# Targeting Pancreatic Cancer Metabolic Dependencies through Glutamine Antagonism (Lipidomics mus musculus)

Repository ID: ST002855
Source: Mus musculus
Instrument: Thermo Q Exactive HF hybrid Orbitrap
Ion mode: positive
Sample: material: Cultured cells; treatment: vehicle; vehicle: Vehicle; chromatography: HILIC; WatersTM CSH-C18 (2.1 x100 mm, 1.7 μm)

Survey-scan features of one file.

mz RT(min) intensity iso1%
942.8480 18.50 2.5e4 -
615.4116 18.50 1.5e4 -
355.2636 18.50 1.4e4 -
892.8690 18.53 2.2e5 69
813.7307 18.53 2.0e5 63
509.4928 18.53 1.7e5 -
865.7620 18.53 1.5e5 68
817.7644 18.53 1.3e5 58
930.8844 18.53 1.3e5 69
944.9001 18.53 1.1e5 68
791.7490 18.53 9.9e4 -
549.4878 18.53 6.5e4 -
575.5032 18.53 4.6e4 -
924.7233 18.53 3.8e4 54
898.7061 18.53 3.2e4 -
362.8992 18.53 2.4e4 -
897.7015 18.53 2.4e4 -
980.8634 18.53 1.9e4 -
950.7385 18.53 1.8e4 -
457.3497 18.53 1.5e4 -
965.8666 18.53 1.4e4 -
602.5180 18.53 1.4e4 -
525.1045 18.53 1.4e4 -
823.7871 18.55 1.5e5 55
927.8486 18.55 1.4e5 62
537.5244 18.55 1.0e5 45
924.8373 18.55 3.2e4 -
978.8369 18.55 2.9e4 63
962.8541 18.55 2.2e4 -
957.9027 18.55 2.0e4 -
587.5396 18.55 2.0e4 -
887.8255 18.57 2.0e5 -
1942.5223 18.57 1.5e5 -
1983.5490 18.57 1.2e5 180
977.8645 18.57 6.8e4 -
654.6186 18.57 6.4e4 -
891.7780 18.57 5.2e4 59
361.2345 18.57 1.5e4 -
936.8377 18.59 1.4e5 75
420.8578 18.59 2.1e4 -
935.8037 18.62 1.2e5 69
1014.9426 18.62 5.5e4 53
1000.9267 18.62 5.1e4 71
966.7839 18.62 1.4e4 -
974.9109 18.64 1.4e5 74
988.9265 18.64 1.3e5 63
953.8641 18.64 1.2e5 64
874.8224 18.64 1.2e5 -
883.7726 18.64 1.1e5 -
956.8637 18.64 9.5e4 -
948.8951 18.64 6.5e4 -
962.9108 18.64 5.9e4 69
917.7928 18.64 5.0e4 71
997.8910 18.64 2.9e4 60
449.3298 18.64 2.9e4 -
982.9155 18.64 2.5e4 82
1024.7486 18.64 1.8e4 -
521.1182 18.64 1.3e4 -
822.7910 18.66 2.2e5 -
893.8295 18.66 9.7e4 62
853.7627 18.66 5.1e4 -
549.5240 18.66 4.0e4 -
504.4257 18.66 2.6e4 -
579.5349 18.66 1.9e4 -
359.3153 18.66 1.4e4 -
938.8532 18.68 1.7e5 67
979.8789 18.68 6.0e4 77
970.9159 18.68 3.4e4 63
797.7788 18.68 2.8e4 -
943.8082 18.68 2.4e4 71
523.5084 18.68 2.0e4 -
848.2915 18.68 1.4e4 -
765.6097 18.70 9.9e4 41
462.3423 18.70 4.8e4 27
548.4672 18.70 4.3e4 -
996.9314 18.70 2.5e4 -
756.2793 18.70 2.3e4 -
374.3262 18.70 2.2e4 -
982.8802 18.70 2.0e4 58
1025.7511 18.70 1.9e4 -
429.4301 18.70 1.8e4 -
665.4609 18.70 1.6e4 -
358.2434 18.70 1.6e4 -
651.2112 18.70 1.5e4 -
654.3324 18.70 1.4e4 -
709.6604 18.73 1.7e5 -
448.3269 18.73 1.4e5 -
632.5285 18.73 9.6e4 38
492.4046 18.73 8.7e4 37
473.2646 18.73 8.3e4 -
900.8375 18.73 7.5e4 -
415.2115 18.73 6.6e4 -
679.6264 18.73 6.0e4 -
412.2802 18.73 5.7e4 -
696.6071 18.73 5.0e4 -
703.7092 18.73 4.7e4 -
504.3530 18.73 3.9e4 -
866.8163 18.73 3.4e4 61
828.3003 18.73 2.7e4 -
926.8532 18.73 2.6e4 -
383.2637 18.73 2.3e4 -
799.5106 18.73 2.3e4 -
590.4265 18.73 2.2e4 -
455.3114 18.73 2.2e4 -
403.4255 18.73 2.0e4 -
462.3617 18.73 1.8e4 -
894.7492 18.73 1.8e4 -
1224.9264 18.73 1.7e4 -
405.2996 18.73 1.6e4 -
1092.9234 18.73 1.6e4 -
689.1976 18.73 1.5e4 -
533.4427 18.73 1.5e4 -
533.4144 18.73 1.4e4 -
522.2041 18.73 1.4e4 -
405.2457 18.73 1.4e4 -
958.9156 18.75 1.2e5 70
478.3890 18.75 1.0e5 -
972.9315 18.75 9.8e4 72
918.8483 18.75 9.6e4 -
892.8320 18.75 5.9e4 -
892.7458 18.75 5.6e4 -
944.8640 18.75 5.4e4 -
490.3375 18.75 5.4e4 33
758.5668 18.75 3.8e4 -
506.4203 18.75 3.5e4 36
619.5159 18.75 3.5e4 -
520.3118 18.75 3.0e4 -
962.8286 18.75 2.2e4 -
408.3106 18.75 2.0e4 -
516.4272 18.75 1.7e4 -
1076.9168 18.75 1.5e4 -
356.3349 18.75 1.5e4 -
830.2990 18.75 1.4e4 -
738.4263 18.75 1.4e4 -
893.7930 18.77 1.4e5 65
845.7957 18.77 1.4e5 54
376.2092 18.77 6.6e4 -
577.5189 18.77 5.4e4 -
534.4518 18.77 5.4e4 33
603.5346 18.77 4.2e4 35
871.8107 18.77 4.2e4 34
520.4360 18.77 4.0e4 30
754.2815 18.77 3.9e4 73
458.4202 18.77 3.8e4 -
728.4958 18.77 1.7e4 -
627.2342 18.77 1.4e4 -
906.8845 18.80 2.3e5 65
920.9005 18.80 2.1e5 65
819.7805 18.80 9.9e4 -
490.4101 18.80 5.6e4 -
591.5717 18.80 5.2e4 55
952.7552 18.80 4.7e4 -
535.5085 18.80 3.9e4 -
758.4841 18.80 3.1e4 -
551.5035 18.80 2.9e4 -
573.4659 18.80 2.2e4 -
1225.9295 18.80 1.6e4 -
947.2863 18.80 1.3e4 -
851.8188 18.82 1.6e5 56
355.1490 18.82 7.5e4 24
960.8261 18.82 6.0e4 -
914.8539 18.84 1.4e5 60
955.8803 18.84 5.6e4 63
369.2381 18.84 3.6e4 -
963.8348 18.84 3.4e4 64
965.7820 18.84 2.6e4 -
958.8801 18.86 1.9e5 71
940.8696 18.86 5.2e4 67
999.9069 18.86 5.2e4 66
984.8958 18.86 3.9e4 69
919.8093 18.86 2.9e4 63
906.8490 18.89 2.2e5 69
973.8911 18.89 8.7e4 70
381.2973 18.89 6.1e4 -
947.8761 18.89 5.7e4 69
937.8201 18.89 4.9e4 63
961.8287 18.89 4.3e4 -
385.1783 18.89 3.1e4 -
1032.8659 18.89 2.6e4 -
981.8925 18.89 2.0e4 76
577.5558 18.89 1.7e4 -
505.8359 18.89 1.4e4 -
880.8333 18.91 1.5e5 59
876.8385 18.91 1.4e5 -
850.8228 18.91 1.1e5 -
921.8599 18.91 4.6e4 -
902.8544 18.91 4.1e4 -
918.8795 18.91 3.6e4 -
881.7950 18.91 2.3e4 -
966.8846 18.91 2.2e4 -
943.8832 18.91 1.9e4 -
442.1247 18.91 1.3e4 -
824.8072 18.93 2.3e4 81
362.8995 18.93 1.9e4 -
855.7780 18.93 1.7e4 -
440.1267 18.95 4.2e4 -
408.1368 18.95 3.2e4 -
1166.3264 18.95 2.1e4 129
478.8169 18.95 1.5e4 -
353.2661 18.97 5.6e4 -
